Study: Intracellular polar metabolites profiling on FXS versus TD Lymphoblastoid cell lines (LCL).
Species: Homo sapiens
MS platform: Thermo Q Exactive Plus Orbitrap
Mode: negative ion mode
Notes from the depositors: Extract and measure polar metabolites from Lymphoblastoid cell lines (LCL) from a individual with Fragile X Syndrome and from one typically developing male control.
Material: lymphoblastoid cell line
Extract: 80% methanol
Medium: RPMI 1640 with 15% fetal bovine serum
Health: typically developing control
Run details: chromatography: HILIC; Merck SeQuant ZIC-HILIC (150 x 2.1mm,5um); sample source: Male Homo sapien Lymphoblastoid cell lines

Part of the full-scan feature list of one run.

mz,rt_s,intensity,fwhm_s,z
115.014,360,8.1e4,26,-
158.035,360,7.1e4,27,-
168.049,360,6.5e4,72,-
218.068,360,6.2e4,13,-
215.023,360,6.0e4,13,-
218.104,360,6.0e4,19,-
145.086,360,5.7e4,107,-
141.066,360,5.6e4,26,-
220.084,360,5.6e4,6,-
137.054,360,4.4e4,22,-
180.041,360,4.3e4,10,-
203.067,362,1.3e5,16,-
102.018,362,1.2e5,13,-
72.008,362,8.0e4,303,-
141.029,362,6.6e4,16,-
111.044,362,5.9e4,56,-
126.030,362,5.0e4,17,-
283.079,362,4.5e4,51,-
167.107,362,4.3e4,15,-
242.078,363,4.4e4,16,-
228.932,367,1.0e5,42,-
199.037,367,4.7e4,10,-
155.070,367,4.6e4,52,-
188.939,367,4.5e4,39,-
94.992,367,4.3e4,15,-
193.025,369,4.9e4,15,-
204.913,369,4.6e4,38,-
132.029,370,4.8e4,7,-
243.062,371,2.7e5,14,1
100.984,372,2.8e5,101,-
127.075,372,2.0e5,26,-
113.034,372,1.3e5,61,-
130.094,372,1.3e5,117,-
180.033,372,1.3e5,16,-
135.066,372,9.4e4,9,-
96.959,372,5.9e4,16,-
109.003,372,5.5e4,6,-
244.906,372,4.4e4,42,-
143.035,372,4.2e4,7,-
157.024,373,1.0e5,15,-
